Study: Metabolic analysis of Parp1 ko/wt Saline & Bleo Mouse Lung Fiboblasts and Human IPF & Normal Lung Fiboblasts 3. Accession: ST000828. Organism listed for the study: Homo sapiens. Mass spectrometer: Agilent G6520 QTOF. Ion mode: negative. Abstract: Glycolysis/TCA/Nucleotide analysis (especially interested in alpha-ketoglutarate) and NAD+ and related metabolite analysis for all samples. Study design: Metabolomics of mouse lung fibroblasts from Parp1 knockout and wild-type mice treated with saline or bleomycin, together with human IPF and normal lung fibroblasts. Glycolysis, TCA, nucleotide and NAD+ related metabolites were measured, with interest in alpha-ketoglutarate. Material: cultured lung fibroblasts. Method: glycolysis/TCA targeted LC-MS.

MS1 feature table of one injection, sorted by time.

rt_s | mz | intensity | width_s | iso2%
1802 | 248.041 | 1.7e3 | 32 | -
1802 | 174.955 | 7.7e2 | 31 | -
1804 | 177.042 | 9.3e2 | 37 | -
1805 | 297.151 | 9.5e2 | 29 | -
1806 | 684.600 | 9.5e2 | 167 | -
1807 | 248.045 | 1.4e3 | 24 | -
1807 | 608.101 | 7.3e2 | 12 | -
1808 | 235.181 | 1.3e3 | 10 | -
1808 | 135.037 | 7.3e2 | 8 | -
1808 | 697.462 | 7.1e2 | 29 | -
1809 | 715.974 | 9.0e2 | 65 | -
1809 | 305.021 | 8.8e2 | 11 | -
1810 | 780.029 | 9.9e2 | 8 | -
1810 | 726.501 | 7.0e2 | 18 | -
1811 | 176.895 | 1.0e3 | 49 | -
1811 | 325.014 | 8.8e2 | 4 | -
1812 | 723.978 | 1.0e3 | 194 | -
1814 | 293.177 | 1.0e3 | 31 | -
1814 | 250.041 | 7.0e2 | 46 | -
1815 | 757.975 | 7.8e2 | 19 | -
1817 | 725.997 | 8.2e2 | 44 | -
1817 | 297.152 | 8.1e2 | 31 | -
1819 | 135.033 | 7.2e2 | 14 | -
1821 | 151.052 | 8.6e2 | 20 | -
1822 | 325.015 | 8.6e2 | 9 | -
1822 | 118.969 | 7.3e2 | 6 | -
1823 | 712.483 | 9.0e2 | 128 | -
1824 | 121.030 | 1.1e3 | 9 | -
1824 | 325.179 | 7.2e2 | 11 | -
1825 | 723.984 | 8.9e2 | 8 | -
1825 | 196.904 | 7.6e2 | 23 | -
1826 | 171.102 | 1.2e3 | 75 | -
1827 | 713.488 | 7.4e2 | 53 | -
1828 | 176.894 | 1.2e3 | 37 | -
1828 | 345.088 | 1.0e3 | 92 | -
1829 | 723.484 | 1.2e3 | 86 | -
1830 | 715.974 | 2.4e3 | 5 | -
1830 | 1062.017 | 1.9e3 | 6 | -
1830 | 305.246 | 1.8e3 | 6 | -
1830 | 262.062 | 1.8e3 | 11 | -
1830 | 1092.136 | 1.8e3 | 5 | -
1830 | 780.026 | 1.5e3 | 18 | -
1830 | 387.017 | 1.5e3 | 5 | -
1830 | 1031.011 | 1.3e3 | 7 | -
1830 | 935.968 | 1.2e3 | 7 | -
1830 | 757.977 | 1.0e3 | 6 | -
1830 | 989.014 | 1.0e3 | 6 | -
1830 | 709.943 | 9.8e2 | 7 | -
1830 | 785.973 | 9.2e2 | 4 | -
1830 | 840.003 | 9.1e2 | 8 | -
1830 | 201.038 | 8.5e2 | 6 | -
1830 | 1090.034 | 8.3e2 | 4 | -
1830 | 197.059 | 7.7e2 | 7 | -
1830 | 1006.981 | 7.2e2 | 11 | -
1831 | 796.022 | 2.0e3 | 5 | -
1831 | 1046.006 | 1.8e3 | 5 | -
1831 | 603.957 | 1.8e3 | 5 | -
1831 | 481.964 | 1.2e3 | 5 | -
1831 | 909.991 | 1.1e3 | 4 | -
1831 | 593.978 | 1.1e3 | 5 | -
1831 | 1010.020 | 1.0e3 | 5 | -
1831 | 197.063 | 9.0e2 | 11 | -
1831 | 982.307 | 8.7e2 | 10 | -
1831 | 152.934 | 8.0e2 | 32 | -
1831 | 423.090 | 7.6e2 | 26 | -
1833 | 724.490 | 1.5e3 | 215 | -
1836 | 225.080 | 9.8e2 | 9 | -
1837 | 265.147 | 1.3e3 | 58 | -
1837 | 152.935 | 7.8e2 | 25 | -
1837 | 199.168 | 7.5e2 | 14 | -
1838 | 603.958 | 3.2e3 | 5 | -
1838 | 1046.008 | 3.1e3 | 5 | -
1838 | 171.137 | 3.1e3 | 7 | -
1838 | 113.021 | 3.0e3 | 6 | -
1838 | 242.175 | 2.9e3 | 6 | -
1838 | 305.248 | 2.9e3 | 6 | -
1838 | 284.268 | 2.9e3 | 14 | -
1838 | 357.929 | 2.8e3 | 4 | -
1838 | 978.975 | 2.8e3 | 5 | -
1838 | 1007.999 | 2.5e3 | 25 | -
1838 | 303.233 | 2.3e3 | 4 | -
1838 | 345.012 | 2.2e3 | 7 | -
1838 | 1034.988 | 2.1e3 | 21 | -
1838 | 481.964 | 2.0e3 | 6 | -
1838 | 150.932 | 2.0e3 | 15 | -
1838 | 882.995 | 2.0e3 | 4 | -
1838 | 223.020 | 1.9e3 | 5 | -
1838 | 469.943 | 1.9e3 | 6 | -
1838 | 116.970 | 1.9e3 | 108 | -
1838 | 1148.199 | 1.7e3 | 4 | -
1838 | 593.978 | 1.6e3 | 5 | -
1838 | 503.969 | 1.6e3 | 9 | -
1838 | 924.045 | 1.6e3 | 5 | -
1838 | 1162.213 | 1.6e3 | 4 | -
1838 | 909.990 | 1.5e3 | 3 | -
1838 | 1092.135 | 1.5e3 | 5 | -
1838 | 952.020 | 1.5e3 | 4 | -
1838 | 269.246 | 1.4e3 | 14 | -
1838 | 347.012 | 1.4e3 | 6 | -
1838 | 195.027 | 1.4e3 | 18 | -
1838 | 1174.216 | 1.4e3 | 4 | -
1838 | 385.001 | 1.3e3 | 5 | -
1838 | 866.995 | 1.3e3 | 3 | -
1838 | 183.005 | 1.3e3 | 25 | -
1838 | 242.218 | 1.3e3 | 19 | -
1838 | 181.009 | 1.2e3 | 6 | -
1838 | 303.002 | 1.2e3 | 4 | -
1838 | 1163.189 | 1.2e3 | 4 | -
1838 | 591.984 | 1.1e3 | 7 | -
1838 | 509.002 | 1.1e3 | 4 | -
1838 | 279.232 | 1.1e3 | 24 | -
1838 | 1031.985 | 1.1e3 | 4 | -
1838 | 1005.008 | 1.1e3 | 8 | -
1838 | 201.036 | 1.0e3 | 6 | -
1838 | 337.233 | 1.0e3 | 7 | -
1838 | 882.010 | 1.0e3 | 8 | -
1838 | 1006.980 | 9.8e2 | 7 | -
1838 | 1036.059 | 9.8e2 | 16 | -
1838 | 994.021 | 9.7e2 | 27 | -
1838 | 876.999 | 9.4e2 | 12 | -
1838 | 246.980 | 9.4e2 | 8 | -
1838 | 1078.121 | 9.3e2 | 11 | -
1838 | 311.293 | 9.2e2 | 6 | -
1838 | 694.958 | 9.2e2 | 12 | -
1838 | 789.990 | 8.6e2 | 12 | -
1838 | 1186.147 | 8.5e2 | 4 | -
1838 | 299.201 | 8.2e2 | 13 | -
1838 | 221.116 | 8.0e2 | 11 | -
1838 | 710.967 | 7.5e2 | 27 | -
1838 | 267.233 | 7.3e2 | 20 | -
1838 | 83.012 | 7.0e2 | 4 | -
1839 | 241.216 | 3.2e3 | 177 | -
1839 | 293.181 | 9.3e2 | 17 | -
1839 | 242.214 | 8.7e2 | 11 | -
1839 | 150.935 | 8.7e2 | 8 | -
1839 | 345.083 | 7.6e2 | 5 | -
1843 | 263.051 | 1.5e3 | 14 | -
1843 | 785.975 | 1.3e3 | 10 | -
1845 | 135.000 | 7.3e2 | 40 | -
1846 | 177.041 | 1.0e3 | 6 | -
1846 | 305.016 | 9.7e2 | 6 | -
1847 | 999.020 | 1.6e3 | 7 | -
1847 | 152.930 | 1.1e3 | 19 | -
1847 | 269.243 | 1.1e3 | 11 | -
1847 | 325.182 | 9.5e2 | 7 | -
1847 | 151.054 | 8.8e2 | 11 | -
1848 | 725.499 | 1.4e3 | 106 | -
1848 | 593.974 | 9.0e2 | 12 | -
1848 | 225.078 | 7.9e2 | 24 | -
1848 | 710.470 | 7.0e2 | 68 | -
1849 | 129.091 | 1.1e3 | 77 | -
1851 | 199.169 | 9.2e2 | 38 | -
1853 | 177.041 | 1.2e3 | 8 | -
1853 | 176.988 | 9.5e2 | 30 | -
1853 | 316.062 | 7.7e2 | 31 | -
1854 | 339.030 | 9.0e2 | 13 | -
1854 | 209.070 | 7.8e2 | 6 | -
1854 | 138.020 | 7.3e2 | 17 | -
1855 | 325.013 | 9.2e2 | 18 | -
1855 | 271.086 | 9.0e2 | 21 | -
1856 | 137.891 | 1.3e3 | 160 | -
1857 | 316.065 | 7.2e2 | 15 | -
1858 | 263.054 | 1.4e3 | 14 | -
1858 | 725.994 | 8.7e2 | 85 | -
1859 | 285.099 | 3.0e3 | 282 | -
1860 | 232.923 | 1.1e3 | 74 | -
1860 | 209.067 | 8.3e2 | 17 | -
1862 | 269.246 | 9.1e2 | 21 | -
1862 | 293.177 | 8.4e2 | 18 | -
1862 | 265.144 | 7.3e2 | 14 | -
1863 | 284.266 | 1.8e3 | 125 | -
1863 | 113.020 | 1.1e3 | 6 | -
1863 | 347.009 | 7.7e2 | 13 | -
1864 | 984.985 | 7.3e2 | 14 | -
1865 | 262.059 | 8.2e2 | 26 | -
1866 | 121.032 | 1.3e3 | 30 | -
1866 | 171.101 | 1.2e3 | 13 | -
1867 | 709.940 | 7.2e2 | 25 | -
1869 | 959.971 | 2.0e3 | 6 | -
1870 | 271.156 | 7.5e2 | 13 | -
1871 | 210.930 | 1.4e3 | 110 | -
1871 | 174.953 | 7.3e2 | 35 | -
1872 | 325.016 | 7.7e2 | 13 | -
1874 | 724.992 | 8.6e2 | 11 | -
1875 | 171.103 | 7.6e2 | 7 | -
1876 | 174.989 | 9.0e2 | 43 | -
1876 | 209.069 | 7.0e2 | 17 | -
1877 | 177.041 | 9.9e2 | 21 | -
1879 | 711.480 | 7.6e2 | 11 | -
1880 | 137.891 | 1.6e3 | 155 | -
1881 | 325.012 | 9.2e2 | 10 | -
1882 | 712.483 | 9.7e2 | 32 | -
1885 | 199.169 | 7.7e2 | 48 | -
1887 | 138.890 | 7.6e2 | 19 | -
1888 | 150.935 | 7.3e2 | 20 | -
1890 | 235.179 | 1.4e3 | 31 | -
1891 | 151.052 | 7.8e2 | 24 | -
1892 | 271.085 | 9.6e2 | 44 | -
1893 | 176.988 | 1.0e3 | 46 | -
1893 | 757.982 | 7.4e2 | 52 | -
